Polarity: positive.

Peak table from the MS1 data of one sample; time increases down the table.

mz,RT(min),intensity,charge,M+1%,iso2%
149.132,7.69,7.2e3,-,-,-
163.148,7.69,7.2e3,-,-,-
179.142,7.69,7.2e3,-,-,-
724.517,7.69,6.7e3,-,-,-
303.218,7.69,6.3e3,-,-,-
723.496,7.69,6.3e3,-,-,-
133.099,7.69,6.2e3,-,-,-
793.555,7.69,6.0e3,-,-,-
816.583,7.69,5.7e3,-,-,-
221.227,7.69,5.6e3,-,-,-
798.518,7.69,5.4e3,1,36,-
725.830,7.69,5.3e3,-,-,-
818.596,7.69,5.3e3,-,-,-
645.295,7.69,5.0e3,-,-,-
165.125,7.69,4.9e3,-,-,-
119.085,7.69,4.9e3,-,-,-
543.479,7.69,4.7e3,-,-,-
105.069,7.69,4.5e3,-,-,-
343.788,7.69,4.3e3,-,-,-
121.100,7.69,4.1e3,-,-,-
334.165,7.69,4.0e3,-,-,-
91.054,7.69,3.8e3,-,-,-
711.536,7.69,3.8e3,-,-,-
109.100,7.69,3.6e3,-,-,-
455.171,7.69,3.6e3,-,-,-
365.196,7.69,3.4e3,-,-,-
181.158,7.69,3.4e3,-,-,-
321.229,7.69,3.4e3,-,-,-
335.165,7.69,2.0e4,1,19,-
361.234,7.69,2.0e4,1,24,-
752.530,7.69,1.9e4,1,34,-
393.199,7.69,1.8e4,1,20,-
796.589,7.69,1.8e4,-,-,-
778.539,7.69,1.7e4,1,34,-
707.376,7.69,1.6e4,-,-,-
792.581,7.69,1.2e4,-,-,-
835.661,7.69,1.1e4,-,-,-
639.388,7.69,1.1e4,1,44,53
834.596,7.69,1.1e4,-,-,-
161.132,7.69,1.1e4,-,-,-
740.554,7.69,9.6e3,-,-,-
744.593,7.69,8.3e3,-,-,-
824.551,7.69,5.4e3,-,-,-
854.561,7.69,5.4e3,1,43,-
837.610,7.69,5.3e3,-,-,-
135.117,7.69,5.3e3,-,-,-
498.452,7.69,5.1e3,-,-,-
803.522,7.69,5.0e3,-,-,-
941.610,7.69,4.9e3,1,62,-
414.269,7.69,4.8e3,-,-,-
729.583,7.69,4.5e3,-,-,-
775.363,7.69,4.4e3,1,41,46
813.529,7.69,4.4e3,-,-,-
599.503,7.69,4.3e3,1,49,-
575.504,7.69,3.7e3,-,-,-
167.142,7.69,3.3e3,-,-,-
158.151,7.69,3.3e3,-,-,-
850.550,7.70,1.9e4,1,36,15
741.537,7.70,1.0e4,-,-,-
848.541,7.70,8.0e3,1,41,-
878.583,7.70,7.2e3,1,42,32
406.265,7.70,6.8e3,-,-,-
709.375,7.70,6.3e3,-,-,-
524.466,7.70,4.3e3,-,-,-
471.327,7.70,3.8e3,-,-,-
749.526,7.70,3.5e3,-,-,-
158.154,7.70,3.3e3,-,-,-
261.130,7.70,7.8e3,-,-,-
624.318,7.70,5.2e3,-,-,-
822.530,7.70,3.8e3,-,-,-
457.347,7.70,3.6e3,-,-,-
218.151,7.71,4.3e3,-,-,-
265.250,7.71,1.6e4,1,16,-
247.241,7.71,5.5e3,-,-,-
909.541,7.71,3.7e3,-,-,-
379.282,7.71,3.5e3,-,-,-
357.300,7.72,1.8e4,1,26,-
494.317,7.72,9.8e3,1,20,-
133.063,7.72,3.7e3,-,-,-
713.444,7.73,5.8e3,-,-,-
389.308,7.73,4.5e3,1,29,-
421.231,7.73,3.2e3,-,-,-
350.258,7.73,1.0e4,2,40,-
239.237,7.73,7.2e3,-,-,-
399.257,7.73,6.4e3,-,-,-
205.632,7.73,6.3e3,2,32,-
649.466,7.73,4.5e3,1,39,-
353.267,7.74,2.3e4,-,-,-
415.236,7.74,1.8e4,-,-,-
185.118,7.74,1.1e4,-,-,-
220.023,7.74,3.2e3,-,-,-
354.283,7.74,7.8e3,-,-,-
744.578,7.76,6.9e3,-,-,-
359.243,7.76,5.7e3,-,-,-
236.073,7.76,4.7e3,-,-,-
730.540,7.76,3.3e3,-,-,-
533.387,7.77,1.3e4,-,-,-
628.514,7.78,4.6e3,-,-,-
510.355,7.79,2.0e4,1,25,-
445.335,7.79,4.4e3,-,-,-
210.127,7.79,1.4e4,1,15,-
281.212,7.79,4.8e3,-,-,-
516.382,7.79,4.4e3,1,47,-
489.361,7.80,8.2e3,-,-,-
471.332,7.80,4.4e3,-,-,-
574.382,7.80,9.1e3,1,26,-
584.472,7.80,5.3e3,1,32,-
552.402,7.81,1.9e4,1,26,-
331.262,7.81,2.4e4,1,23,-
538.483,7.81,9.0e3,1,33,-
387.182,7.81,7.5e3,1,24,-
375.226,7.82,2.0e4,-,-,-
359.239,7.82,5.3e3,-,-,-
512.498,7.82,2.6e4,1,34,6
540.446,7.82,5.8e3,1,28,-
362.237,7.82,4.4e3,-,-,-
247.241,7.83,1.4e4,1,20,-
441.251,7.83,1.2e4,1,27,-
518.355,7.83,4.0e3,-,-,-
558.353,7.83,2.6e4,1,27,-
580.332,7.83,4.8e3,-,-,-
395.351,7.83,3.3e3,-,-,-
713.445,7.84,5.0e3,-,-,-
401.244,7.84,3.4e3,-,-,-
484.472,7.84,2.3e4,1,24,5
578.417,7.84,1.9e4,1,28,-
501.377,7.84,4.3e3,1,39,-
496.419,7.84,4.0e3,-,-,-
91.505,7.85,1.7e4,-,-,-
796.581,7.85,5.0e3,-,-,-
220.023,7.85,3.8e3,-,-,-
573.437,7.85,3.6e3,-,-,-
351.226,7.85,2.1e4,1,20,-
289.250,7.85,1.1e4,-,-,-
600.396,7.85,1.0e4,1,27,-
345.210,7.85,9.3e3,1,18,-
766.568,7.85,8.0e3,-,-,-
100.510,7.85,6.6e3,-,-,-
769.565,7.85,5.3e3,-,-,-
833.595,7.85,4.1e3,-,-,-
419.213,7.85,3.9e3,-,-,-
805.550,7.85,3.2e3,-,-,-
457.349,7.86,6.0e3,-,-,-
833.582,7.86,4.2e3,-,-,-
742.553,7.86,3.7e3,-,-,-
764.538,7.86,3.2e3,-,-,-
248.059,7.87,4.3e3,-,-,-
850.547,7.87,4.0e3,1,53,-
795.576,7.87,3.8e3,-,-,-
349.184,7.87,3.4e3,-,-,-
371.102,7.87,1.7e4,-,-,-
387.305,7.87,8.4e3,-,-,-
373.097,7.87,3.7e3,-,-,-
229.139,7.88,7.4e3,-,-,-
372.100,7.88,5.6e3,-,-,-
282.277,7.88,3.8e3,-,-,-
355.067,7.88,1.3e4,1,37,-
555.319,7.88,4.1e3,-,-,-
706.580,7.88,3.4e3,-,-,-
98.961,7.89,1.9e4,-,-,-
730.541,7.89,4.3e3,-,-,-
369.296,7.89,3.3e3,-,-,-
99.513,7.89,1.5e4,-,-,-
460.270,7.89,3.8e3,-,-,-
91.008,7.89,3.7e3,-,-,-
165.990,7.90,1.2e4,-,-,-
100.956,7.90,7.6e3,-,-,-
220.023,7.91,3.7e3,-,-,-
560.408,7.91,4.4e3,-,-,-
143.959,7.92,9.6e3,-,-,-
730.528,7.92,3.6e3,-,-,-
186.981,7.92,6.8e3,-,-,-
236.070,7.92,6.0e3,-,-,-
516.382,7.92,5.0e3,-,-,-
337.104,7.92,4.8e3,1,20,-
142.988,7.93,6.5e3,-,-,-
167.987,7.93,4.7e3,-,-,-
69.994,7.93,4.1e3,-,-,-
437.191,7.94,5.7e3,-,-,-
220.026,7.94,4.0e3,-,-,-
184.985,7.95,1.8e4,-,-,-
328.319,7.95,5.7e3,-,-,-
562.394,7.95,5.1e3,-,-,-
284.910,7.95,4.4e3,-,-,-
140.996,7.96,1.5e4,-,-,-
562.385,7.96,5.7e3,1,32,-
384.311,7.96,4.0e3,-,-,-
472.361,7.96,8.4e3,1,34,-
236.073,7.96,6.2e3,1,12,-
604.435,7.96,5.6e3,-,-,-
247.167,7.96,4.5e3,-,-,-
428.334,7.98,9.4e3,-,-,-
217.104,7.98,8.9e3,-,-,-
166.106,7.98,6.4e3,-,-,-
145.954,7.98,4.3e3,-,-,-
538.337,7.98,1.2e4,1,27,-
774.543,7.98,3.9e3,-,-,-
220.023,7.98,3.8e3,-,-,-
384.306,7.98,3.3e3,-,-,-
667.561,7.99,5.6e3,1,50,-
